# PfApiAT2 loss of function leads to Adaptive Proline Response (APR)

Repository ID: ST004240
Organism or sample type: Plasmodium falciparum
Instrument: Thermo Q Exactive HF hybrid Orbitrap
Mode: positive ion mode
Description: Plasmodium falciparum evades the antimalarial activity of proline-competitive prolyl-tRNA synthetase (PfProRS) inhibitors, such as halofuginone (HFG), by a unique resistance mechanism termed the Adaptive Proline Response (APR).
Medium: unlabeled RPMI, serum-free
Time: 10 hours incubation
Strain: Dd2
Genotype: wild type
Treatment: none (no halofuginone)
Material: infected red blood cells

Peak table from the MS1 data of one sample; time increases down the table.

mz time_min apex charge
688.773 13.97 1.0e6 -
658.566 13.97 1.0e6 -
658.524 13.97 9.9e5 -
658.610 13.97 8.7e5 -
756.349 13.97 8.6e5 -
794.417 13.97 6.9e5 -
719.284 13.97 5.2e5 -
793.264 13.97 4.4e5 -
758.302 13.97 3.6e5 -
717.808 13.97 2.8e5 -
756.545 13.98 7.0e5 -
720.618 13.98 4.3e5 -
754.299 13.98 4.3e5 2
799.417 13.98 3.2e5 -
687.681 13.98 2.9e5 -
688.865 13.98 7.4e5 -
720.523 13.98 5.1e5 -
720.715 13.98 3.5e5 -
758.198 13.98 3.5e5 -
688.319 13.99 6.4e5 -
755.100 13.99 5.3e5 -
794.104 13.99 4.1e5 -
753.798 13.99 2.7e5 -
797.527 13.99 7.3e5 -
798.210 13.99 5.6e5 -
798.367 13.99 4.6e5 -
754.246 13.99 3.5e5 -
758.598 13.99 3.3e5 -
754.496 13.99 3.3e5 -
658.697 14.00 9.2e5 -
754.998 14.00 6.0e5 -
719.188 14.00 5.8e5 -
794.735 14.00 5.8e5 -
793.890 14.00 5.2e5 -
687.819 14.00 4.5e5 -
797.581 14.00 3.0e5 -
757.048 14.00 1.4e6 -
658.741 14.00 1.0e6 -
755.046 14.00 4.0e5 -
793.371 14.00 3.1e5 -
756.648 14.01 7.4e5 -
755.196 14.01 4.3e5 -
716.852 14.01 3.8e5 -
754.649 14.01 2.9e5 -
214.079 14.01 2.8e5 -
758.398 14.01 6.9e5 -
722.475 14.01 4.3e5 -
687.909 14.01 4.0e5 -
795.522 14.01 3.7e5 -
720.380 14.01 5.9e5 -
759.498 14.01 4.6e5 -
688.273 14.01 4.5e5 -
757.749 14.01 3.8e5 -
794.890 14.01 3.7e5 -
687.726 14.01 3.6e5 -
719.855 14.01 3.1e5 -
754.252 14.01 3.1e5 -
722.428 14.02 4.8e5 -
794.166 14.02 4.4e5 -
719.811 14.02 3.9e5 -
759.197 14.02 3.1e5 -
756.542 14.02 7.9e5 -
756.447 14.02 7.9e5 -
756.496 14.02 7.5e5 2
756.248 14.02 5.7e5 -
631.252 14.02 4.4e5 -
753.849 14.02 2.7e5 -
720.761 14.02 2.7e5 -
721.238 14.03 3.1e6 -
687.955 14.03 3.7e5 -
797.738 14.03 2.9e5 -
796.262 14.03 7.6e5 -
798.102 14.03 6.6e5 -
795.420 14.03 6.4e5 -
795.627 14.03 4.0e5 -
721.571 14.04 1.0e6 -
758.549 14.04 6.7e5 -
756.747 14.04 5.5e5 -
796.683 14.04 4.7e5 -
720.954 14.04 3.5e5 -
798.630 14.04 3.2e5 -
719.524 14.04 3.1e5 -
756.697 14.04 2.8e5 -
793.624 14.04 2.8e5 -
758.248 14.04 4.6e5 -
754.196 14.04 3.6e5 -
756.599 14.05 7.2e5 -
658.828 14.05 6.4e5 -
719.711 14.05 3.3e5 -
658.523 14.05 5.8e5 -
798.262 14.05 5.3e5 -
718.521 14.05 4.2e5 -
793.206 14.05 3.9e5 -
795.892 14.05 2.8e5 -
794.784 14.05 4.6e5 -
756.397 14.06 8.8e5 -
757.649 14.06 7.2e5 -
794.570 14.06 4.8e5 -
754.898 14.06 4.5e5 -
795.469 14.06 4.5e5 -
798.211 14.06 4.4e5 -
754.948 14.06 4.1e5 -
718.616 14.06 3.9e5 3
658.872 14.06 3.7e5 -
722.287 14.06 5.9e5 -
719.092 14.06 4.8e5 -
722.428 14.06 4.2e5 -
796.420 14.06 3.3e5 -
793.313 14.06 3.0e5 -
796.471 14.07 5.5e5 -
796.051 14.07 5.2e5 -
798.419 14.07 4.6e5 -
797.997 14.07 4.5e5 -
686.227 14.07 2.8e5 -
721.620 14.07 5.1e5 -
798.049 14.07 4.0e5 -
719.052 14.07 3.8e5 -
794.153 14.07 3.5e5 -
793.463 14.07 3.3e5 -
631.210 14.08 6.7e5 -
722.145 14.08 5.5e5 -
720.570 14.08 5.5e5 -
721.714 14.08 3.7e5 -
759.197 14.08 3.5e5 -
723.189 14.08 2.7e5 -
759.347 14.08 3.5e5 -
794.571 14.09 3.9e5 -
799.421 14.09 3.2e5 -
718.328 14.09 2.9e5 -
758.498 14.10 5.0e5 -
798.315 14.10 4.7e5 -
797.577 14.10 3.5e5 -
794.995 14.10 3.1e5 -
688.365 14.10 8.5e5 -
689.638 14.10 5.7e5 -
753.248 14.10 3.8e5 -
758.649 14.10 3.7e5 -
794.216 14.10 5.9e5 -
798.421 14.10 3.9e5 -
759.244 14.10 3.4e5 -
796.681 14.10 3.3e5 -
797.840 14.10 3.1e5 -
758.399 14.11 5.1e5 -
658.480 14.11 4.2e5 -
755.594 14.11 3.6e5 -
760.098 14.11 2.8e5 -
722.096 14.11 2.8e5 -
794.943 14.11 5.7e5 -
794.101 14.11 4.1e5 -
719.235 14.11 3.4e5 -
797.894 14.11 3.4e5 -
214.079 14.11 3.2e5 -
214.099 14.11 3.1e5 -
720.523 14.12 4.0e5 -
214.081 14.12 3.3e5 -
719.284 14.12 2.9e5 -
794.049 14.12 3.9e5 -
722.475 14.12 3.4e5 1
754.298 14.12 3.3e5 -
794.315 14.13 4.7e5 -
798.682 14.13 3.5e5 -
798.260 14.14 7.7e5 1
722.285 14.14 4.8e5 1
689.544 14.14 4.4e5 -
794.624 14.14 4.1e5 -
797.472 14.14 3.7e5 -
796.105 14.14 3.4e5 -
687.907 14.14 2.9e5 -
755.297 14.14 2.7e5 -
756.498 14.14 4.4e5 -
722.333 14.14 8.2e5 -
754.398 14.14 3.3e5 -
757.698 14.14 2.8e5 2
795.469 14.15 5.0e5 1
755.147 14.15 4.3e5 -
719.141 14.15 3.1e5 -
722.238 14.15 4.5e5 -
793.363 14.15 3.1e5 -
718.483 14.15 3.1e5 -
756.546 14.16 5.1e5 -
758.248 14.16 4.0e5 -
720.618 14.16 4.2e5 -
795.316 14.16 3.7e5 -
720.568 14.16 3.6e5 -
722.428 14.16 3.2e5 -
758.148 14.17 4.3e5 -
688.863 14.17 2.8e5 -
756.249 14.17 2.7e5 -
631.210 14.17 2.7e5 -
758.350 14.17 6.1e5 -
754.198 14.17 3.1e5 -
794.048 14.17 2.9e5 -
797.946 14.17 2.9e5 -
688.455 14.18 9.1e5 -
688.773 14.18 4.0e5 -
722.474 14.18 3.5e5 -
214.100 14.18 3.5e5 -
687.771 14.18 3.1e5 -
756.399 14.18 4.1e5 -
757.997 14.18 3.0e5 2
799.366 14.18 2.9e5 -
658.653 14.18 5.0e5 -
799.152 14.18 4.4e5 -
754.346 14.18 4.0e5 -
720.286 14.18 3.9e5 -
146.165 14.19 3.2e6 -
798.051 14.20 4.7e5 -
794.784 14.20 3.3e5 -
720.429 14.20 3.3e5 -
658.567 14.20 3.1e5 -
759.397 14.20 3.2e5 -
794.838 14.21 3.4e5 -
658.479 14.21 3.3e5 -
796.210 14.21 3.3e5 -
796.261 14.23 3.1e5 -
658.697 14.24 3.5e5 -
793.211 14.24 2.8e5 -
799.103 14.24 3.1e5 -
631.375 14.24 2.8e5 -
214.099 14.25 3.2e5 -
798.366 14.25 2.7e5 1
757.048 14.25 4.8e5 -
797.368 14.26 5.2e5 -
688.319 14.27 2.9e5 -
756.291 14.27 2.9e5 -
720.999 14.27 3.6e5 -
757.499 14.28 7.5e5 -
688.455 14.28 3.6e5 -
688.637 14.28 4.8e5 -
798.105 14.28 3.1e5 -
796.418 14.29 2.7e5 -
758.549 14.30 2.9e5 -
721.142 14.32 5.3e5 -
757.550 14.32 3.7e5 -
798.314 14.32 3.3e5 -
658.697 14.32 3.1e5 -
796.895 14.33 5.8e5 -
721.382 14.34 7.4e5 -
214.079 14.34 3.7e5 -
759.398 14.35 4.2e5 -
720.475 14.35 3.1e5 -
796.894 14.35 3.5e5 -
722.095 14.35 3.3e5 -
756.998 14.38 3.3e5 2
721.428 14.40 4.1e5 1
688.640 14.40 3.3e5 -
688.590 14.41 2.7e5 -
772.703 14.42 3.0e5 -
797.211 14.44 4.3e5 -
757.399 14.45 5.2e5 1
721.334 14.46 5.2e5 -
721.239 14.47 3.4e5 -
757.199 14.48 5.6e5 -
772.453 14.50 5.7e5 -
772.552 14.50 5.2e5 1
772.503 14.50 3.3e5 -
735.908 14.51 3.8e5 -
772.702 14.51 3.6e5 -
797.001 14.52 4.3e5 -
772.403 14.52 3.6e5 -
757.449 14.52 3.2e5 -
757.097 14.52 3.2e5 -
735.862 14.52 3.9e5 1
797.158 14.53 3.4e5 -
688.638 14.53 2.9e5 -
772.752 14.54 2.9e5 -
797.263 14.54 3.5e5 1
735.717 14.55 5.5e5 -
757.299 14.56 3.8e5 -
735.814 14.56 4.1e5 -
772.451 14.56 4.0e5 -
772.602 14.56 3.9e5 -
797.052 14.56 3.7e5 -
735.765 14.57 3.3e5 -
721.239 14.57 2.8e5 -
772.553 14.58 3.7e5 -
796.947 14.58 4.2e5 -
772.504 14.58 3.5e5 -
772.654 14.60 3.8e5 -
758.398 14.60 2.8e5 -
118.065 14.60 7.2e5 -
735.718 14.60 3.3e5 -
735.860 14.61 2.8e5 -
757.149 14.61 4.6e5 -
757.401 14.61 2.9e5 -
797.052 14.63 3.6e5 -
772.404 14.63 3.4e5 -
215.088 14.63 3.1e5 -
721.332 14.64 4.2e5 -
735.670 14.64 3.0e5 -
772.352 14.64 2.8e5 2
214.079 14.64 3.9e5 -
758.452 14.64 3.3e5 -
735.909 14.64 4.3e5 -
702.369 14.64 3.4e5 -
721.383 14.64 3.2e5 -
735.622 14.66 3.6e5 -
186.213 14.66 2.7e5 -
797.212 14.68 2.9e5 -
735.814 14.69 3.5e5 1
772.603 14.70 3.8e5 -
72.081 14.70 3.0e5 -
796.999 14.70 2.9e5 -
797.158 14.70 2.9e5 -
214.081 14.70 2.8e5 -
772.503 14.72 3.4e5 -
186.213 14.73 3.3e5 -
797.264 14.75 2.9e5 -
772.453 14.75 3.5e5 -
757.249 14.76 3.7e5 -
186.214 14.76 2.8e5 -
797.053 14.77 3.7e5 -
757.298 14.81 4.5e5 -
797.001 14.81 2.9e5 -
125.986 14.82 9.5e5 -
186.213 14.82 4.1e5 -
735.812 14.82 4.0e5 -
214.081 14.82 3.7e5 -
797.105 14.83 3.8e5 -
72.081 14.83 3.2e5 -
75.100 14.84 4.4e5 -
721.239 14.84 3.1e5 -
757.248 14.84 2.9e5 -
118.065 14.84 7.6e5 -
797.210 14.84 3.4e5 -
757.349 14.84 3.4e5 1
757.200 14.87 3.1e5 -
75.100 14.88 4.5e5 -
118.065 14.89 6.9e5 -
721.239 14.90 2.7e5 -
757.350 14.92 3.7e5 -
118.086 14.93 7.0e5 -
186.213 14.94 4.0e5 -
796.949 14.94 3.4e5 -
757.300 14.98 4.1e5 -
721.332 14.98 2.8e5 -
72.081 14.98 3.7e5 -
186.214 14.98 3.2e5 -
72.081 15.00 3.7e5 -
757.251 15.01 2.9e5 -
186.213 15.02 4.7e5 -
214.098 15.03 4.0e5 -
118.086 15.05 7.5e5 -
72.081 15.06 3.8e5 -
186.213 15.07 4.2e5 -
75.100 15.08 5.6e5 -
757.400 15.10 3.1e5 -
797.157 15.10 3.1e5 -
125.986 15.12 8.5e5 -
797.054 15.13 3.4e5 -
72.081 15.13 3.8e5 -
757.350 15.14 4.1e5 -
118.065 15.14 7.7e5 -
118.086 15.14 7.6e5 1
757.248 15.15 3.9e5 -
75.100 15.16 5.5e5 -
186.213 15.16 4.5e5 -
721.191 15.16 2.8e5 -
757.449 15.20 3.2e5 -
72.081 15.22 4.3e5 -
757.300 15.23 3.7e5 1
186.213 15.25 4.5e5 -
72.081 15.27 4.1e5 -
757.202 15.29 3.7e5 -
757.400 15.29 3.4e5 -
75.100 15.30 5.8e5 -
72.081 15.30 4.7e5 -
118.086 15.30 8.1e5 -
721.335 15.30 3.1e5 -
186.213 15.32 5.1e5 -
214.079 15.32 4.3e5 -
125.986 15.33 9.6e5 -
72.081 15.33 3.8e5 -
757.299 15.34 2.8e5 -
72.081 15.36 4.2e5 -
797.103 15.36 3.2e5 -
118.086 15.38 7.5e5 -
217.107 15.38 4.0e5 -
757.349 15.40 2.8e5 -
214.081 15.44 3.1e5 -
757.100 15.44 2.9e5 -
118.086 15.45 7.9e5 -
186.213 15.50 4.7e5 -
102.128 15.51 1.1e6 -
125.986 15.51 8.5e5 -
118.086 15.54 8.5e5 -
757.300 15.54 3.4e5 1
757.200 15.56 3.0e5 -
186.213 15.57 4.6e5 -
118.086 15.58 8.4e5 -
72.081 15.60 3.9e5 -
118.086 15.65 7.3e5 -
214.081 15.69 3.6e5 -
72.081 15.71 4.3e5 -
721.239 15.72 2.9e5 -
186.213 15.74 5.2e5 -
757.198 15.74 3.1e5 -
118.086 15.75 8.6e5 -
797.000 15.75 2.8e5 -
182.985 15.78 1.5e6 -
124.087 15.79 2.9e5 -
118.086 15.82 9.1e5 -
214.079 15.83 4.6e5 -
72.081 15.83 4.4e5 -
797.159 15.83 2.9e5 1
118.086 15.85 8.9e5 -
203.223 15.88 1.2e6 -
757.300 15.88 3.3e5 -
186.213 15.89 4.7e5 -
334.310 15.92 2.0e6 -
118.086 15.94 8.8e5 -
72.081 15.96 4.3e5 -
797.052 15.98 3.1e5 -
